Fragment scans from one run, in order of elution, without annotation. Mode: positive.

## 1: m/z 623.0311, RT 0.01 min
289.9438:34 393.9692:24 413.9737:20 455.9811:34 475.9933:42 477.9853:25 540.0034:100 541.0088:27 558.0158:49 623.0314:92

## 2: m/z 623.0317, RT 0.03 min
351.9580:25 393.9695:16 413.9761:18 475.9902:25 477.9818:29 478.9966:19 540.0029:81 541.0121:25 558.0144:25 623.0275:100

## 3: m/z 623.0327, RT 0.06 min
289.9390:17 291.9381:23 331.9510:23 393.9697:28 455.9910:40 477.9896:49 540.0034:79 541.0116:15 558.0181:43 623.0328:100

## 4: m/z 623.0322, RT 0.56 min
288.9272:14 373.9560:14 415.9655:12 475.9990:20 477.9865:34 540.0077:70 541.0111:23 558.0112:21 576.5726:12 623.0303:100

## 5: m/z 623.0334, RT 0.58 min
351.9660:26 393.9749:33 455.9875:16 475.9872:20 477.9848:64 540.0029:97 540.0815:17 540.9999:21 558.0136:55 623.0330:100

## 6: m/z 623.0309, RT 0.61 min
289.9475:32 290.9264:25 393.9681:38 457.9820:24 475.9995:27 477.9903:54 540.0052:79 558.0181:38 621.0001:23 623.0323:100

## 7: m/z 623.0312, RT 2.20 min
351.9644:22 391.9758:18 413.9734:18 415.9720:22 455.9840:20 476.0008:18 477.9873:51 540.0042:100 558.0192:23 623.0326:61

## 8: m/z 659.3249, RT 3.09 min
217.1196:100 229.1187:22 231.0963:43 242.1499:38 276.1663:22 311.1743:52 316.1499:43 329.1824:43 383.2233:28 414.2635:24

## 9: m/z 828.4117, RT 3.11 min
242.1498:31 342.1451:18 487.5068:14 488.1957:100 489.2087:30 516.7288:14 649.2030:13 727.2922:13 811.3682:15 828.4006:14

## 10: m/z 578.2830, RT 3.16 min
130.0486:21 136.0736:53 185.1250:22 200.1355:20 231.0971:100 232.0963:21 286.1404:21 288.1225:21 289.9238:23 394.1592:32

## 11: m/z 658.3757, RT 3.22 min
86.0959:28 217.1181:61 229.1178:50 231.0967:68 242.1493:41 298.1405:29 311.1725:100 316.1500:59 329.1824:80 424.2568:31

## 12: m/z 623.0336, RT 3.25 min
210.9308:25 244.0917:27 279.1386:27 289.9475:31 353.9525:31 475.9970:33 477.9946:34 540.0021:100 558.0206:35 623.0341:76

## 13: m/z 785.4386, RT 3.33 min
117.0787:14 226.1199:22 310.2096:14 328.2220:14 359.1567:100 360.1600:23 444.2348:13 630.0635:13 637.1989:13 785.4325:15

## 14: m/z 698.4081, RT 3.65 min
160.0409:14 183.1182:13 185.1656:14 213.0899:17 310.2236:13 343.1347:13 373.1713:100 374.2204:13 486.2545:21 596.2994:15

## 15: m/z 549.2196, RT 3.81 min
86.0963:17 96.0463:16 166.0905:19 184.0744:14 285.1284:37 286.1041:100 286.1537:28 287.1085:21 308.1054:15 360.0331:15

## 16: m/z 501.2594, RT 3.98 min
116.0673:28 144.8572:16 213.0813:15 226.0866:19 227.1024:15 230.1117:100 241.1100:16 325.6552:16 399.2041:18 400.7784:18

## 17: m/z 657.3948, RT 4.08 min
86.0945:17 120.0812:30 199.1454:23 263.1372:34 300.1606:15 308.1022:15 360.1938:100 361.1905:36 395.2582:22 398.4778:16

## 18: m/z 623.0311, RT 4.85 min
331.9562:51 351.9645:31 393.9697:34 413.9802:26 456.0002:28 475.9954:36 477.9896:22 540.0064:75 558.0223:31 623.0311:100

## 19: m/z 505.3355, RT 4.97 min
139.0361:12 169.2215:12 330.1582:14 339.2645:12 413.2745:11 430.0215:11 439.2464:11 485.3582:12 500.3400:14 505.3332:100

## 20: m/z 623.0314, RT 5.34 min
99.9921:24 331.9542:33 393.9585:28 415.9691:30 475.9905:64 477.9886:45 540.0059:72 558.0159:47 559.0123:32 623.0324:100

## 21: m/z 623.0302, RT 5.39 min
285.1946:18 393.9651:28 413.9742:20 475.9983:24 477.9869:34 478.9927:20 540.0056:94 541.0132:22 558.0120:39 623.0319:100

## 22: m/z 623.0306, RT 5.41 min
167.0153:18 245.9416:22 248.0206:18 311.9768:25 331.8981:18 455.9945:18 477.9917:56 540.0032:86 558.0139:30 623.0305:100

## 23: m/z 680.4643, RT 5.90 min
136.0498:27 149.0211:29 151.0078:31 369.1980:32 372.0242:30 423.0345:34 453.1873:30 517.0406:33 671.3038:31 680.4626:100

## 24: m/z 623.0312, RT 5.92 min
413.9806:36 455.9798:19 457.9802:34 475.9956:38 477.9893:43 495.9981:22 540.0075:100 541.0179:22 558.0060:36 623.0281:92

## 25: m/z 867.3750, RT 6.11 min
177.0181:4 182.2291:4 344.1743:4 437.1927:10 453.0987:4 453.1678:100 453.2806:3 454.1735:28 455.1675:17 456.1699:6

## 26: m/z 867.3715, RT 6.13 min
394.3181:3 437.1923:18 438.1979:6 453.1678:100 453.2933:4 454.1719:25 455.1697:17 456.1698:6 518.2752:3 606.5662:4

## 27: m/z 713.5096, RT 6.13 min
280.2625:17 281.2613:8 282.2819:26 283.2869:14 291.2115:10 297.2890:15 299.3053:100 300.3103:46 437.1931:16 575.5112:8

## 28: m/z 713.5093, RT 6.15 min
135.1147:9 280.2607:13 282.2777:50 283.2825:16 297.2889:16 298.2998:9 299.3053:100 300.3080:24 311.2224:10 439.1925:10

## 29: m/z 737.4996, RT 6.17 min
184.0717:22 323.3036:26 355.8924:16 388.7092:14 421.8944:14 437.1932:100 438.1941:19 453.1702:15 626.0237:13 737.5045:96

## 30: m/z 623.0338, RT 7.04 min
269.9386:23 283.0193:21 327.3369:19 393.9792:19 415.9673:21 416.0193:19 475.9975:35 477.9991:46 540.0070:68 623.0308:100

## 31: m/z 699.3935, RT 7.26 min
184.0729:40 316.1106:10 338.0105:8 407.2755:47 408.2886:11 503.2487:25 504.2505:13 553.3324:26 554.3282:8 699.3928:100

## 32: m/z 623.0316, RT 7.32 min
294.2113:27 331.9553:27 415.9713:31 455.9889:28 475.9960:31 477.9878:41 540.0087:100 541.0052:44 558.0124:36 623.0301:92

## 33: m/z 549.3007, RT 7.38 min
97.1010:8 104.9929:14 233.1148:17 320.2248:8 332.1436:10 379.1677:100 380.1714:17 381.1739:10 399.3196:16 547.4059:10

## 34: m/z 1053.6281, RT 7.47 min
379.1640:30 527.4347:15 540.3722:16 544.2927:17 546.3578:27 548.3506:18 549.3018:100 550.3034:31 551.3047:21 552.3005:23

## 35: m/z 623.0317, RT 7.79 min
311.9419:27 379.1687:74 393.1884:38 413.9733:33 455.9756:38 540.0079:85 563.3181:62 564.3055:35 620.4503:32 623.0297:100

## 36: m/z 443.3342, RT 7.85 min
102.0943:13 143.0756:10 162.1067:10 205.0768:12 238.0027:15 340.3165:10 341.7959:10 365.2991:10 413.9944:10 443.3342:100

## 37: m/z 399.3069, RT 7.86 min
96.0737:12 120.0811:13 127.1170:11 156.0769:12 184.0745:11 199.1956:11 202.1721:11 280.2246:11 387.2137:14 399.3059:100

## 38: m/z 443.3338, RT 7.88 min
128.1096:13 174.9952:11 233.1142:13 264.2629:11 283.2603:26 284.2661:28 297.1028:11 340.3146:22 441.4157:12 443.3324:100

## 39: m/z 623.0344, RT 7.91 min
107.0397:29 331.9538:34 379.1734:30 393.9765:27 457.9859:26 477.9940:50 540.0055:77 540.0597:29 558.0220:51 623.0356:100

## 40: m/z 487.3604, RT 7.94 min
107.9734:8 120.0856:8 125.0391:7 233.1063:9 324.2260:7 329.1915:7 340.0418:7 343.2162:7 390.2004:11 487.3606:100

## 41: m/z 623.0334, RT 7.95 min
98.9811:22 136.0592:21 264.2665:42 331.9528:26 353.9605:22 413.9767:29 455.9927:30 477.9921:46 540.0078:100 623.0320:74

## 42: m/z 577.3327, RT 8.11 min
149.0164:11 234.1181:15 243.1301:10 379.1706:100 380.1787:30 407.1982:33 408.2133:15 409.2059:18 532.1522:10 577.3350:14

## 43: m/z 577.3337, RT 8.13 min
86.0946:8 104.9905:17 149.0183:10 233.1116:18 261.1541:11 303.7599:7 379.1685:100 380.1770:25 407.1991:36 577.3313:10

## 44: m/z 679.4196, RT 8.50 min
184.0753:6 324.1891:7 349.2049:9 353.2646:13 420.6756:6 495.2613:7 495.2871:6 552.3342:7 677.4002:10 679.4216:100

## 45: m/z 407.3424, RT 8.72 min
123.1128:14 166.0715:14 169.0745:14 182.0951:15 184.0738:55 212.0789:13 264.2665:18 333.3193:13 374.0556:14 407.3390:100

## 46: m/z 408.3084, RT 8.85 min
79.0567:70 93.0736:71 124.9995:90 163.0243:64 182.0810:80 184.0728:92 184.0985:68 250.1749:94 264.2689:100 265.2660:97

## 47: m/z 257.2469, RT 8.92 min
89.0616:11 119.0746:11 146.0592:52 147.0682:48 155.0875:9 175.0633:100 186.0592:17 188.0702:25 189.0758:15 200.0690:9

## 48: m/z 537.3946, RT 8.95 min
107.0890:18 252.2641:30 264.2675:100 265.2686:32 282.2774:54 283.2878:24 284.2911:22 285.2955:23 397.3669:42 537.3943:42

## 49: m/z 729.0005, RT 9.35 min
175.1315:44 184.0743:100 215.1450:31 234.1779:25 487.3142:22 589.5197:62 590.5263:28 591.5345:46 685.4372:89 686.4412:51

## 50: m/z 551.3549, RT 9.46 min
161.1462:21 167.0694:21 185.0782:48 252.2675:27 264.2675:100 265.2713:35 278.2765:28 282.2728:29 549.3360:52 551.3549:43

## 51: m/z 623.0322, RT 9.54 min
151.1518:24 184.0716:41 264.2664:87 313.2823:42 415.9701:42 475.9973:28 477.9841:46 540.0041:48 558.0222:28 623.0342:100

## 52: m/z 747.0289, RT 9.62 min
117.0916:36 175.1324:42 184.0723:51 186.1220:38 215.1444:35 233.1753:37 244.1677:32 603.5351:100 604.5409:66 745.5002:34

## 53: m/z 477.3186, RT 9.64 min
77.0389:22 123.0731:20 153.0533:40 219.1425:20 294.1674:20 311.2987:22 365.1941:41 409.2120:21 439.3142:20 477.3158:100

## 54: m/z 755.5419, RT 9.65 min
104.0723:10 117.0883:12 175.1341:20 184.0740:100 186.1200:17 291.2260:13 315.2406:9 353.2703:17 551.5069:9 752.5441:9

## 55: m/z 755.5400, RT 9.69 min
117.0881:27 176.1410:16 184.0730:100 185.0775:19 186.1209:31 214.1332:17 617.5149:18 617.5561:17 661.6107:23 755.5493:33

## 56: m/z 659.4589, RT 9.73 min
87.0452:16 135.1071:12 269.1516:12 465.3309:14 495.2643:17 547.3323:19 548.3489:13 551.3278:19 599.4438:12 659.4620:100

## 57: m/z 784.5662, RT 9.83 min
117.0895:18 184.0725:100 186.1231:26 233.1730:26 291.2141:15 391.2842:13 392.2891:19 394.2977:14 413.2692:25 782.5708:17

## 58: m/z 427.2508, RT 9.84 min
164.9833:53 179.0014:84 194.9967:83 196.9746:56 197.0089:76 198.9935:40 213.0071:99 214.9863:100 229.0000:77 232.9950:75

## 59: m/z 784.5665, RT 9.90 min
117.0900:19 124.0872:12 175.1327:12 184.0740:100 185.0710:11 186.1543:10 215.1430:33 244.1649:16 413.2640:13 782.5735:14

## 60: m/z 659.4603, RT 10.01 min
223.1435:15 269.1550:12 417.2045:15 465.3251:24 551.3362:26 577.4508:14 599.4362:29 600.4488:14 607.4007:19 659.4581:100

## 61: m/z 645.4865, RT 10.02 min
173.1282:21 262.2578:27 264.2672:94 301.2533:22 541.4647:21 587.3781:20 587.4118:21 622.8055:22 643.5250:24 645.4900:100

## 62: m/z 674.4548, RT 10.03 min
125.0947:19 142.1179:17 156.1401:62 170.1545:37 200.1634:100 237.0750:20 239.0928:18 535.4688:19 536.4665:26 674.4562:47

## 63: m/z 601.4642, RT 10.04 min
102.0642:13 133.1006:15 160.0758:16 252.2683:14 306.2142:15 330.1660:15 351.3250:16 376.1731:13 557.4044:18 601.4638:100

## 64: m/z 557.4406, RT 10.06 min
120.0770:7 155.1126:6 166.0819:6 184.2124:6 214.0783:6 269.2438:7 307.1126:6 457.2768:6 555.5610:7 557.4374:100

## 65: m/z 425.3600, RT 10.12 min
100.0758:7 105.0710:7 141.0760:5 207.8820:5 249.1523:7 256.0586:5 363.2280:6 405.4486:5 423.2434:6 425.3618:100

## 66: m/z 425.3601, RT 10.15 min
99.9664:5 114.0997:5 124.1249:4 130.1245:4 131.0012:4 132.1048:4 156.1341:4 258.3219:4 327.2143:5 425.3593:100

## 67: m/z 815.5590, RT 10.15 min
117.0908:15 175.1334:22 184.0739:100 185.0792:17 186.1225:22 215.1446:18 244.1659:18 617.6030:21 635.6136:13 815.5633:15

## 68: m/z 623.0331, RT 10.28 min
264.2684:100 265.2744:18 282.2816:17 393.9697:27 477.9902:22 540.0068:74 541.0103:17 558.0135:19 619.4296:19 623.0312:49

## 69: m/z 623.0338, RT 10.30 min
264.2681:100 269.9377:22 475.9986:19 477.9861:32 540.0073:56 558.0151:33 619.3587:15 619.4553:17 620.4456:15 623.0368:58

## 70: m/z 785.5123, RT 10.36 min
184.0722:100 200.1182:45 203.1280:47 229.1399:35 258.1640:34 261.1691:28 617.5065:41 618.5139:30 782.5579:27 785.5171:81

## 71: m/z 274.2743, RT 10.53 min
115.0508:14 119.0731:16 130.0665:14 147.0667:26 175.0624:100 176.0718:35 186.0583:20 188.0708:33 191.0601:13 202.0874:13

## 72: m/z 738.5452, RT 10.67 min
120.9659:13 164.0082:26 184.0726:19 577.5107:14 599.4987:14 696.4497:13 697.4893:18 735.4584:14 735.4722:23 738.5502:100

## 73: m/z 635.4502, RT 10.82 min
250.2502:18 264.2697:37 265.2700:17 282.2764:19 283.2777:15 523.3207:18 632.4114:26 632.4666:17 633.4257:58 635.4474:100

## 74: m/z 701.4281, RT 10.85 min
81.0665:12 95.0869:12 184.0732:100 207.1201:12 281.1804:12 561.4911:13 563.5067:26 564.4977:12 698.7471:12 701.4280:44

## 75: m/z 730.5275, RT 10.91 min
87.0454:21 135.1151:15 184.0747:100 239.0907:21 589.5180:16 591.5343:29 592.5527:17 633.5818:23 686.4387:21 730.5244:79

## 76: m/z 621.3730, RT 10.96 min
264.2679:100 282.2784:46 313.1769:73 362.3041:29 380.3134:25 413.9774:36 415.9668:26 553.3861:28 618.5928:29 619.3680:64

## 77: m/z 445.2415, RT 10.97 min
121.1047:12 137.1369:16 145.0988:12 309.0830:13 341.1783:13 347.8936:13 399.2347:12 443.3106:14 443.3442:15 445.2375:100

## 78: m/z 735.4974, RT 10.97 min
76.8852:21 120.9631:21 164.0065:38 184.0729:100 193.0846:20 239.0914:22 575.4990:21 591.5300:36 733.5554:20 735.4873:69

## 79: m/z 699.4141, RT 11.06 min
80.9474:8 87.0469:9 166.0993:14 184.0740:12 203.1284:10 262.9685:8 577.5167:11 605.5446:12 643.5253:12 699.4139:100

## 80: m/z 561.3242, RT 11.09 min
254.8223:12 282.2760:45 310.3102:23 515.3173:18 540.9966:14 557.5067:14 558.5585:12 559.3799:62 559.5161:100 561.3268:54

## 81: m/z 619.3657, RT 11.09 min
109.0998:16 264.2337:15 264.2668:63 282.2826:19 283.9704:14 540.0012:37 553.3882:21 558.0149:17 617.5789:17 619.3676:100

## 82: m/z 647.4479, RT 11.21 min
193.0493:9 211.0644:12 264.2688:100 265.2695:25 282.2828:14 423.2927:9 477.3173:9 587.4269:9 589.4515:15 647.4487:56

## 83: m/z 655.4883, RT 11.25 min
163.1409:11 203.1852:12 264.2661:22 280.1712:12 283.2808:12 319.2222:24 424.3723:11 590.4982:11 607.4084:16 655.4928:100

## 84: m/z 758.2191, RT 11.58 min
149.0443:28 184.0732:100 239.0938:28 281.0544:26 299.0601:69 300.0567:30 355.0679:35 359.0269:34 415.0344:30 643.5286:30

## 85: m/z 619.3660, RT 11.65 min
165.1429:25 175.0980:23 233.1670:23 264.2666:93 264.3021:24 264.3247:26 289.9412:23 477.9898:31 478.9645:24 619.3672:100

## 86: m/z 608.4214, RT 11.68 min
185.1145:18 299.3069:17 313.2670:17 354.3308:18 544.8975:18 583.4435:14 605.4838:16 605.5881:17 606.5553:16 608.4211:100

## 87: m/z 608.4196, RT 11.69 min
227.1959:13 239.2007:7 255.1690:8 297.2886:7 312.2866:10 418.3059:7 522.3983:8 605.3674:10 606.5590:7 608.4197:100

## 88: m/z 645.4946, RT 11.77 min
133.0835:14 181.0817:16 260.1683:13 264.2693:100 280.2602:21 282.2750:21 454.9097:13 576.4936:13 608.4160:58 643.3792:17

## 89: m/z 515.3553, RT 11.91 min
163.1131:19 166.9898:13 264.2794:15 283.1708:14 284.2624:14 318.8010:14 353.8183:13 469.3096:13 513.3593:18 515.3533:100

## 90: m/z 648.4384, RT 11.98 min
146.1544:16 202.9726:16 262.2533:20 264.2675:100 264.3080:29 282.2809:31 608.4241:24 617.4138:19 632.6248:22 648.4456:27

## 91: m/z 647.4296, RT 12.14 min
117.0917:16 186.1210:13 200.1184:14 215.1504:12 264.2705:100 265.2739:23 282.2800:52 586.5152:13 645.5451:18 647.4377:39

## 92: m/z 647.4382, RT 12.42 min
87.0472:14 117.0963:16 183.1591:13 264.2692:100 265.2743:40 282.2768:16 283.2702:15 417.2531:14 479.2812:14 535.3333:16

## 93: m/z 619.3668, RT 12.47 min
87.0453:15 161.1314:13 188.0770:13 264.2645:25 276.2460:13 281.2475:15 282.2749:17 312.9963:15 477.9748:15 619.3620:100

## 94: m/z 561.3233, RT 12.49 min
115.0210:14 264.2729:15 282.2841:21 330.0540:14 371.1662:15 512.4858:16 559.3837:69 559.5234:53 559.6545:13 561.3278:100

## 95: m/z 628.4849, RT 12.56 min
268.0011:10 332.9626:9 372.1073:10 449.9417:9 559.8874:9 560.4993:100 560.5675:8 561.3983:10 561.4998:77 586.9708:9

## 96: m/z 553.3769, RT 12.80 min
165.0894:18 284.2995:14 285.2992:14 288.1941:25 297.2405:18 313.1816:26 315.1888:15 381.3342:18 550.6301:100 551.6321:61

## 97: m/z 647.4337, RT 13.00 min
262.8499:12 262.9885:12 264.2680:100 265.2682:25 266.2785:12 282.2767:16 364.9996:12 630.6176:18 645.4945:15 647.4311:35

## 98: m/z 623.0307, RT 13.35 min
216.9086:21 393.9687:30 413.9723:22 415.9638:30 415.9912:22 416.9405:37 477.9849:40 540.0079:81 558.0116:25 623.0281:100

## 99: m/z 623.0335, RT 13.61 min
245.9399:13 290.9299:12 393.9698:19 415.9684:20 455.9905:24 475.9995:25 477.9899:24 540.0065:100 558.0133:38 623.0319:65

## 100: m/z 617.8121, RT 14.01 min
248.9105:36 354.9556:43 393.9696:47 431.2635:37 450.3227:38 458.3817:37 475.9937:100 477.9823:37 540.0041:44 558.0208:49

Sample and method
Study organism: Homo sapiens
Acquired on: maXis
Preparation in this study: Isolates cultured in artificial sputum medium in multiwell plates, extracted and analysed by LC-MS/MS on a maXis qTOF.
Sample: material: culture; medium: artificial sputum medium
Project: CF Strains ASM Media
